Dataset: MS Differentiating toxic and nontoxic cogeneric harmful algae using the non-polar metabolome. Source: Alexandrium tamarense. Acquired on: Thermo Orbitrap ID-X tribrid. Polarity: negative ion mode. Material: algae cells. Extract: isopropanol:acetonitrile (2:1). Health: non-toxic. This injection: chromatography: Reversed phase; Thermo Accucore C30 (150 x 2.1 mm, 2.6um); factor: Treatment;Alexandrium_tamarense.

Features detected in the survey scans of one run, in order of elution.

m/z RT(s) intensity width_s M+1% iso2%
336.859 3 3.5e5 4 - -
326.830 3 1.7e5 5 - -
482.790 3 7.3e4 4 - -
225.897 7 8.7e4 10 - -
215.869 7 2.0e5 10 - -
217.866 7 1.3e5 10 - -
349.944 7 8.3e4 12 - -
221.843 8 7.3e4 5 - -
221.843 12 8.2e4 5 - -
207.837 13 2.5e5 10 - -
197.808 13 1.7e5 9 - -
168.836 13 1.6e5 17 - -
257.820 13 1.5e5 13 - -
158.978 13 1.3e5 2 - -
199.805 13 8.4e4 8 - -
341.913 13 7.6e4 15 - -
209.834 13 7.2e4 14 - -
173.926 40 8.5e4 16 - -
339.916 41 4.2e5 2 - -
219.846 41 1.5e5 2 - -
163.897 41 1.2e5 5 - -
209.834 42 3.2e5 2 - -
157.863 42 3.1e5 3 - -
297.869 42 2.1e5 3 - -
299.866 42 2.1e5 3 - -
259.817 42 1.9e5 2 - -
154.869 42 1.5e5 2 - -
221.843 42 1.0e5 2 - -
159.860 42 1.0e5 3 - -
273.828 42 9.5e4 2 - -
161.850 42 9.0e4 3 - -
275.825 42 8.3e4 3 - -
158.847 42 4.0e5 3 - -
204.792 42 1.1e5 4 - -
320.888 42 9.9e4 4 - -
327.120 43 1.7e5 12 - -
595.261 43 1.3e5 3 - -
166.026 43 1.3e5 9 - -
206.789 43 8.6e4 7 - -
168.038 43 2.8e5 8 - -
351.075 43 2.0e5 8 - -
196.911 43 1.8e5 8 - -
939.642 43 1.7e5 7 56 29
585.231 43 1.3e5 6 - -
265.039 43 1.1e5 8 - -
340.946 44 3.6e5 7 - -
310.070 44 3.0e5 7 - -
258.062 44 2.1e5 9 - -
310.860 44 2.1e5 6 - -
167.002 44 1.3e5 20 - -
225.906 44 1.3e5 8 - -
209.962 44 1.3e5 7 - -
512.886 44 1.2e5 5 - -
209.004 44 1.1e5 8 - -
298.849 44 1.0e5 5 - -
341.088 44 9.8e4 5 - -
312.067 44 9.6e4 7 - -
294.953 44 9.1e4 6 - -
387.133 44 8.9e4 7 - -
296.036 44 8.7e4 7 - -
328.917 44 8.6e4 5 - -
152.944 44 8.4e4 7 - -
167.937 44 7.2e4 5 - -
281.918 44 3.6e5 6 24 23
248.865 44 2.3e5 6 23 -
480.863 44 2.3e5 6 - -
217.030 44 2.1e5 6 - -
289.949 44 2.1e5 6 - -
294.039 44 1.9e5 8 - -
266.865 44 1.7e5 4 - -
276.893 44 1.6e5 4 - -
408.934 44 1.5e5 6 - -
232.911 44 1.4e5 6 - -
173.435 44 1.3e5 4 - -
560.875 44 1.2e5 6 - -
207.949 44 1.1e5 7 - -
324.823 44 9.9e4 3 - -
449.082 44 9.6e4 6 - -
307.900 44 9.6e4 5 - -
152.973 44 9.4e4 5 - -
332.854 44 8.1e4 3 - -
455.928 44 8.1e4 7 - -
266.932 44 7.9e4 4 - -
275.960 44 7.8e4 8 - -
414.879 44 7.4e4 5 - -
426.838 44 7.4e4 5 - -
446.835 44 7.4e4 3 - -
220.932 44 7.1e4 6 - -
320.889 45 4.1e5 5 24 68
492.889 45 2.5e5 6 40 -
222.969 45 2.4e5 6 - -
312.857 45 2.4e5 6 21 -
217.938 45 2.0e5 4 - -
269.892 45 1.9e5 6 25 71
274.896 45 1.9e5 4 - -
436.867 45 1.9e5 5 - -
358.850 45 1.9e5 5 - -
472.831 45 1.8e5 5 - -
243.099 45 1.7e5 9 - -
400.902 45 1.6e5 5 - -
284.925 45 1.5e5 5 - -
491.892 45 1.3e5 6 - -
474.828 45 1.3e5 5 41 -
502.857 45 1.2e5 4 - -
481.864 45 1.2e5 6 - -
238.835 45 1.2e5 4 - -
214.937 45 1.1e5 4 - -
324.883 45 1.1e5 5 - -
294.075 45 1.0e5 9 - -
586.810 45 1.0e5 4 41 -
224.966 45 9.3e4 6 - -
201.951 45 9.0e4 5 - -
286.922 45 9.0e4 5 - -
474.036 45 8.8e4 9 - -
233.928 45 8.5e4 6 - -
290.950 45 8.3e4 4 - -
516.083 45 8.1e4 8 - -
297.871 45 7.8e4 4 - -
179.056 45 7.7e4 12 - -
224.812 45 7.1e4 3 - -
244.083 45 7.1e4 6 - -
224.907 45 7.0e4 6 - -
444.898 46 3.6e5 6 35 77
257.897 46 3.4e5 5 - -
367.882 46 3.4e5 6 17 73
482.860 46 2.9e5 6 40 41
206.908 46 1.9e5 6 - -
388.876 46 1.9e5 5 34 103
398.905 46 1.9e5 6 - -
150.947 46 1.8e5 5 - -
208.906 46 1.7e5 6 - -
470.834 46 1.6e5 4 44 -
403.089 46 1.5e5 5 - -
181.017 46 1.5e5 9 - -
264.868 46 1.4e5 4 - -
504.855 46 1.3e5 4 - -
163.002 46 1.2e5 6 - -
191.922 46 1.2e5 5 - -
448.832 46 1.2e5 3 - -
378.847 46 1.2e5 4 - -
456.925 46 1.2e5 6 - -
473.832 46 1.0e5 4 - -
514.884 46 9.7e4 5 - -
341.947 46 9.6e4 8 - -
154.970 46 9.3e4 5 - -
334.851 46 8.5e4 2 - -
318.888 46 8.4e4 4 - -
305.903 46 8.1e4 4 - -
322.825 46 7.8e4 2 - -
182.870 46 7.6e4 5 - -
151.947 46 7.2e4 5 - -
314.794 46 7.0e4 3 - -
281.070 46 7.0e4 4 - -
165.940 46 2.2e5 6 - -
184.927 46 2.0e5 6 - -
434.869 46 1.6e5 6 40 -
212.940 46 1.6e5 6 - -
356.852 46 1.3e5 6 - -
380.844 46 1.3e5 4 - -
290.957 46 1.2e5 5 - -
158.909 46 1.1e5 6 - -
558.878 46 1.1e5 6 - -
360.847 46 1.0e5 5 - -
494.826 46 9.8e4 4 - -
447.896 46 9.5e4 5 - -
296.851 46 9.1e4 5 - -
159.905 46 8.8e4 5 - -
448.893 46 8.7e4 5 - -
413.105 46 8.6e4 9 - -
192.959 46 7.8e4 5 - -
438.864 46 7.4e4 4 - -
490.892 47 2.7e5 6 - -
326.920 47 1.4e5 5 - -
342.943 47 1.2e5 7 - -
550.848 47 8.9e4 5 - -
351.104 47 8.2e4 8 - -
494.886 47 8.2e4 6 - -
227.967 47 8.2e4 8 - -
348.821 47 8.1e4 6 - -
336.949 47 8.0e4 5 - -
333.915 47 7.2e4 6 - -
454.927 47 2.3e5 8 - -
232.998 47 2.1e5 7 - -
171.030 47 7.9e4 3 - -
326.065 48 3.9e5 9 14 40
207.007 48 3.3e5 7 - -
266.044 48 2.9e5 8 - -
500.920 48 2.7e5 9 39 49
160.843 48 2.2e5 11 - -
299.866 48 2.2e5 4 - -
237.044 48 2.2e5 9 - -
321.038 48 1.5e5 4 - -
161.944 48 1.2e5 8 - -
268.041 48 1.0e5 7 - -
276.954 48 9.3e4 9 - -
301.863 48 8.4e4 5 - -
208.986 48 7.9e4 6 - -
568.907 48 7.3e4 5 - -
226.997 48 7.1e4 8 - -
297.869 48 2.4e5 6 - -
269.044 48 1.4e5 5 - -
293.080 48 1.4e5 4 - -
209.944 48 1.2e5 7 - -
193.916 48 9.9e4 6 - -
196.025 48 8.1e4 8 - -
354.096 48 8.0e4 6 - -
249.054 48 7.9e4 2 - -
276.101 48 7.8e4 6 - -
379.116 49 4.0e5 6 17 37
341.124 49 3.5e5 6 - -
295.119 49 3.2e5 13 20 -
279.064 49 3.1e5 5 - -
296.078 49 2.7e5 5 - -
307.096 49 2.5e5 5 - -
407.112 49 2.3e5 4 - -
165.022 49 1.9e5 8 - -
435.143 49 1.4e5 7 - -
347.126 49 1.2e5 7 - -
409.164 49 1.2e5 7 - -
403.117 49 1.1e5 6 - -
249.023 49 1.1e5 4 - -
263.070 49 1.0e5 3 - -
261.138 49 9.9e4 7 - -
264.052 49 9.6e4 9 - -
467.160 49 9.3e4 7 - -
246.114 49 8.5e4 3 - -
363.139 49 8.4e4 3 - -
280.047 49 8.2e4 3 - -
393.150 49 7.1e4 7 - -
303.101 49 7.0e4 5 - -
173.030 49 3.3e5 12 22 15
415.138 49 2.7e5 6 - -
361.142 49 2.6e5 6 - -
423.143 49 2.5e5 6 - -
373.142 49 2.3e5 7 - -
391.153 49 2.1e5 7 - -
377.137 49 1.5e5 6 - -
393.168 49 1.4e5 6 - -
349.106 49 1.4e5 6 - -
517.186 49 1.4e5 7 - -
409.127 49 1.4e5 5 - -
375.121 49 1.3e5 6 - -
441.169 49 1.3e5 4 - -
375.158 49 1.3e5 7 - -
335.127 49 1.3e5 6 - -
451.138 49 1.3e5 7 - -
345.147 49 1.2e5 4 - -
525.168 49 1.1e5 4 - -
332.150 49 1.1e5 4 - -
351.121 49 1.1e5 4 - -
399.122 49 1.0e5 7 - -
779.305 49 1.0e5 7 - -
379.153 49 9.6e4 7 - -
361.106 49 9.3e4 6 - -
365.101 49 9.3e4 4 - -
419.184 49 9.1e4 5 - -
307.119 49 8.8e4 9 - -
323.090 49 8.5e4 4 - -
375.139 49 8.3e4 4 - -
212.057 49 8.2e4 8 - -
725.509 49 8.2e4 7 - -
441.133 49 7.8e4 10 - -
363.158 49 7.7e4 6 - -
309.093 49 7.7e4 3 - -
321.111 49 7.6e4 8 - -
281.061 49 7.4e4 4 - -
503.170 49 7.3e4 3 - -
763.310 49 7.1e4 8 - -
421.128 50 4.2e5 5 18 40
419.148 50 2.1e5 6 - -
371.126 50 1.8e5 7 - -
343.116 50 1.7e5 4 - -
387.158 50 1.7e5 8 - -
485.196 50 1.6e5 5 - -
509.154 50 1.6e5 6 - -
200.999 50 1.5e5 7 - -
445.164 50 1.4e5 7 - -
385.142 50 1.4e5 4 - -
343.131 50 1.3e5 4 - -
365.137 50 1.2e5 6 - -
313.129 50 1.2e5 8 - -
238.072 50 1.1e5 6 - -
759.360 50 1.1e5 8 - -
451.211 50 1.0e5 5 - -
433.118 50 1.0e5 5 - -
363.145 50 9.9e4 8 - -
459.180 50 9.8e4 8 - -
433.127 50 9.3e4 5 - -
425.159 50 8.8e4 3 - -
235.098 50 8.6e4 7 - -
391.116 50 8.1e4 4 - -
413.137 50 7.8e4 6 - -
333.134 50 7.8e4 6 - -
432.142 50 7.5e4 8 - -
352.995 50 7.4e4 6 - -
505.186 50 7.4e4 3 - -
241.109 50 7.3e4 3 - -
507.157 50 2.7e5 7 - -
497.335 50 2.2e5 8 - -
483.180 50 2.0e5 6 33 30
471.180 50 1.9e5 6 - -
393.132 50 1.8e5 6 - -
407.148 50 1.8e5 7 - -
421.164 50 1.7e5 7 - -
501.190 50 1.7e5 7 - -
385.152 50 1.6e5 7 - -
333.111 50 1.4e5 7 - -
335.150 50 1.3e5 8 - -
466.186 50 1.1e5 6 - -
357.155 50 1.1e5 8 - -
253.109 50 1.0e5 7 - -
449.195 50 9.9e4 6 - -
407.184 50 9.7e4 6 - -
393.155 50 9.6e4 10 - -
417.133 50 9.6e4 7 - -
473.196 50 9.0e4 7 - -
443.148 50 8.5e4 6 - -
447.180 50 8.3e4 7 - -
417.150 50 8.2e4 7 - -
431.184 50 8.2e4 4 - -
523.233 50 8.1e4 6 - -
162.842 50 7.7e4 5 - -
323.127 50 7.4e4 4 - -
325.085 50 7.3e4 3 - -
251.129 50 7.3e4 11 - -
515.170 50 7.1e4 4 - -
352.140 51 3.0e5 6 - -
311.150 51 2.1e5 8 - -
353.160 51 2.1e5 5 - -
731.321 51 1.8e5 6 52 -
351.145 51 1.7e5 8 - -
279.124 51 1.5e5 7 - -
192.067 51 1.5e5 5 - -
365.160 51 1.4e5 6 - -
489.190 51 1.3e5 8 - -
401.137 51 1.3e5 7 - -
355.140 51 1.3e5 6 - -
425.174 51 1.2e5 7 - -
397.111 51 1.2e5 8 - -
457.164 51 1.2e5 7 - -
535.152 51 1.2e5 4 - -
405.169 51 1.2e5 7 - -
349.142 51 1.1e5 7 - -
341.160 51 9.3e4 8 - -
461.159 51 8.8e4 8 - -
369.111 51 8.5e4 8 - -
345.111 51 8.2e4 4 - -
164.839 51 7.9e4 7 - -
379.140 51 7.3e4 8 - -
401.174 51 7.0e4 7 - -
209.834 52 3.6e5 7 - -
724.506 52 3.4e5 7 - -
257.820 52 2.7e5 8 - -
359.150 52 2.6e5 7 - -
259.119 52 2.5e5 7 - -
203.799 52 2.2e5 3 - -
757.344 52 2.2e5 7 36 -
239.761 52 2.2e5 4 - -
243.756 52 1.8e5 4 - -
241.758 52 1.6e5 3 - -
747.315 52 1.5e5 6 - -
173.435 52 1.5e5 8 - -
371.171 52 1.5e5 6 - -
323.150 52 1.4e5 17 - -
715.325 52 1.2e5 7 - -
353.137 52 1.2e5 6 - -
259.817 52 1.1e5 5 - -
429.169 52 1.1e5 5 - -
443.185 52 1.0e5 9 - -
453.190 52 1.0e5 6 - -
292.083 52 1.0e5 4 - -
463.211 52 1.0e5 6 - -
407.103 52 9.9e4 7 - -
435.180 52 9.6e4 7 - -
367.140 52 9.3e4 9 - -
213.113 52 9.2e4 7 - -
417.169 52 8.9e4 5 - -
579.221 52 8.8e4 8 - -
421.200 52 8.5e4 4 - -
163.847 52 8.3e4 6 - -
275.129 52 8.1e4 10 - -
441.138 52 7.8e4 3 - -
395.127 52 7.2e4 4 - -
505.222 52 7.1e4 3 - -
431.148 52 3.9e5 6 28 27
483.149 52 3.3e5 6 24 -
741.349 52 2.9e5 9 49 25
403.153 52 2.3e5 7 - -
415.153 52 2.2e5 7 30 -
363.121 52 2.2e5 7 - -
343.139 52 2.1e5 8 - -
243.124 52 1.9e5 6 - -
381.132 52 1.9e5 8 - -
283.119 52 1.8e5 7 - -
319.155 52 1.8e5 8 - -
309.135 52 1.7e5 8 - -
431.171 52 1.4e5 10 - -
229.091 52 1.4e5 6 - -
187.083 52 1.3e5 7 - -
433.164 52 1.3e5 7 - -
